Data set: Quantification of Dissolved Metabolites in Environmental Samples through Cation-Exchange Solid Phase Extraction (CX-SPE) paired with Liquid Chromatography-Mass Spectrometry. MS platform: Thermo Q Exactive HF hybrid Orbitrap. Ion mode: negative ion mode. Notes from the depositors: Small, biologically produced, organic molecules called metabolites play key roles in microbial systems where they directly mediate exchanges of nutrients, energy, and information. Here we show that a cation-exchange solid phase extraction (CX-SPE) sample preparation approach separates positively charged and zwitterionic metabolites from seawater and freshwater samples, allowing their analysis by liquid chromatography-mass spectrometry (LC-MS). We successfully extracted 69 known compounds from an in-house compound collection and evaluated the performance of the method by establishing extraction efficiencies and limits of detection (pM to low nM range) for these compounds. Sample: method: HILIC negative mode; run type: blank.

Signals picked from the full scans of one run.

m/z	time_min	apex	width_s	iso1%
61.017	15.32	2.7e5	14	-
118.941	15.45	4.2e5	109	-
61.001	15.45	2.7e5	12	-
61.017	15.66	2.5e5	9	-
100.985	15.70	5.2e5	22	-
61.987	15.81	3.1e6	71	-
66.009	15.81	1.6e6	4	-
121.051	15.81	1.3e6	4	4
122.035	15.81	6.1e5	16	6
80.916	15.81	5.3e5	4	-
100.985	15.81	5.2e5	13	-
108.019	15.81	5.1e5	4	-
78.918	15.81	3.6e5	4	-
61.017	15.98	3.6e5	4	-
194.906	16.11	1.4e6	36	-
61.987	16.11	1.2e6	8	-
117.928	16.11	2.9e5	32	12
134.894	16.12	3.0e5	33	-
116.928	16.16	2.6e6	34	-
61.987	16.25	1.2e6	25	-
61.017	16.25	2.8e5	4	-
105.045	16.38	4.2e5	60	-
122.035	16.55	2.9e5	6	-
134.035	16.93	4.2e5	34	-
122.035	16.93	3.8e5	14	9
122.035	16.97	3.2e5	12	-
122.035	17.17	4.8e5	7	-
105.045	17.25	4.5e5	26	-
157.015	17.58	6.4e5	768	7
120.056	17.61	6.2e5	255	-
100.985	17.61	5.1e5	14	-
92.024	17.73	6.5e5	192	-
61.987	17.76	1.3e6	43	-
118.008	17.81	2.5e5	409	-
99.019	17.87	2.5e5	238	-
172.970	17.89	3.2e5	413	-
61.987	17.99	1.1e6	9	-
123.055	18.10	3.9e5	159	10
100.985	18.20	4.9e5	39	-
92.024	18.25	6.6e5	45	-
122.035	18.25	5.7e5	54	-
120.056	18.25	5.5e5	39	-
107.024	18.25	3.8e5	98	-
61.987	18.30	1.4e6	14	-
61.002	18.35	2.7e5	8	-
100.985	18.38	4.6e5	6	-
61.987	18.45	1.3e6	16	-
122.035	18.55	5.4e5	16	-
134.035	18.57	5.7e5	123	-
61.017	18.58	3.1e5	8	-
61.987	18.63	1.1e6	5	-
122.035	18.86	5.3e5	28	-
61.017	18.93	2.6e5	7	-
61.987	18.98	1.1e6	20	-
95.979	19.24	4.7e5	146	-
61.001	19.24	3.5e5	10	-
96.976	19.24	3.1e5	55	-
61.017	19.30	2.7e5	11	-
123.055	19.32	5.3e5	106	-
107.024	19.32	5.1e5	32	5
61.987	19.35	1.1e6	6	-
122.035	19.37	8.0e5	18	-
105.045	19.37	6.4e5	61	-
118.040	19.37	5.8e5	69	-
124.051	19.37	5.0e5	59	-
122.967	19.48	3.1e5	43	-
122.035	19.50	7.1e5	8	-
61.001	19.51	2.7e5	9	-
122.035	19.75	6.9e5	30	-
61.987	19.79	1.2e6	27	-
61.987	19.93	1.1e6	6	-
61.987	20.01	9.8e5	9	-
61.001	20.14	4.0e5	19	-
61.987	20.24	1.2e6	11	-
61.017	20.29	3.2e5	4	-
135.944	20.34	5.8e5	58	7
124.051	20.34	5.1e5	65	-
66.009	20.35	6.5e5	15	-
154.947	20.35	3.1e5	234	-
61.987	20.48	1.1e6	7	-
122.967	20.61	2.9e5	104	-
61.001	20.63	3.3e5	22	-
162.959	20.81	4.0e5	388	-
94.992	20.82	1.9e6	380	-
100.985	20.84	5.6e5	188	-
228.932	20.86	3.4e5	390	-
111.055	20.87	3.7e5	110	-
156.012	20.92	9.6e6	876	-
74.993	20.92	3.2e5	270	-
61.002	20.92	2.7e5	5	-
96.976	20.94	3.2e5	96	-
61.987	20.95	1.2e6	7	-
81.045	20.97	6.8e5	144	6
123.055	20.97	5.1e5	38	-
158.008	20.97	4.2e5	677	-
61.001	20.99	4.2e5	30	-
125.035	21.00	3.5e5	62	-
80.964	21.02	5.6e5	77	-
146.072	21.05	2.7e5	169	-
106.040	21.07	9.3e6	181	-
107.035	21.07	3.8e6	143	-
109.040	21.07	3.3e6	142	6
145.051	21.07	1.4e6	109	-
92.024	21.07	1.1e6	110	-
120.056	21.07	1.0e6	142	-
131.035	21.07	9.7e5	142	-
105.045	21.07	8.4e5	105	-
82.029	21.07	8.3e5	103	-
107.024	21.07	6.7e5	103	-
150.067	21.07	6.6e5	110	-
171.067	21.07	6.5e5	164	9
175.062	21.07	6.5e5	93	-
157.051	21.07	6.4e5	159	-
133.051	21.07	5.7e5	160	-
147.067	21.07	4.0e5	118	-
119.024	21.07	3.9e5	88	-
187.062	21.07	3.6e5	116	-
177.078	21.07	3.5e5	102	-
146.035	21.07	3.2e5	36	-
202.073	21.07	3.0e5	95	-
137.035	21.07	3.0e5	103	-
61.017	21.15	3.2e5	6	-
68.013	21.16	1.3e6	103	-
82.040	21.16	6.8e5	249	-
95.024	21.16	6.4e5	103	-
86.024	21.16	5.7e5	193	-
124.051	21.16	4.7e5	58	-
152.046	21.16	2.7e5	98	-
95.979	21.25	4.6e5	15	-
108.019	21.25	4.4e5	103	-
61.987	21.26	1.2e6	6	-
83.024	21.28	3.0e6	144	3
98.024	21.28	4.4e5	104	-
111.019	21.28	3.0e5	104	-
166.062	21.28	2.5e5	90	-
132.056	21.38	1.9e6	159	-
61.987	21.38	1.1e6	10	-
148.051	21.38	1.0e6	103	-
134.035	21.38	9.0e5	118	-
163.062	21.38	8.5e5	143	-
105.045	21.38	7.8e5	17	-
110.035	21.38	5.7e5	116	-
159.067	21.38	5.5e5	144	-
123.055	21.38	5.3e5	27	7
121.040	21.38	4.8e5	102	-
107.043	21.38	4.7e5	91	-
95.979	21.38	4.6e5	14	-
125.035	21.38	4.3e5	27	-
162.067	21.38	4.3e5	103	-
189.078	21.38	4.2e5	119	-
186.078	21.38	3.8e5	162	9
149.046	21.38	3.6e5	115	-
160.051	21.38	3.6e5	95	-
138.066	21.38	3.4e5	109	-
161.046	21.38	3.0e5	118	11
113.035	21.38	2.6e5	90	-
172.062	21.38	2.5e5	149	-
91.029	21.39	1.8e6	163	-
122.035	21.39	1.1e6	86	-
136.051	21.39	1.0e6	103	-
121.051	21.39	8.4e5	49	8
118.040	21.39	7.8e5	114	-
130.040	21.39	7.6e5	141	-
90.009	21.39	5.9e5	62	-
93.008	21.39	4.2e5	62	-
97.040	21.39	3.6e5	102	-
133.040	21.39	3.0e5	89	9
116.024	21.39	2.9e5	117	-
144.056	21.41	2.9e5	143	-
89.013	21.41	2.5e5	19	-
61.987	21.51	1.0e6	5	-
173.046	21.51	2.9e5	116	-
190.073	21.51	2.8e5	161	-
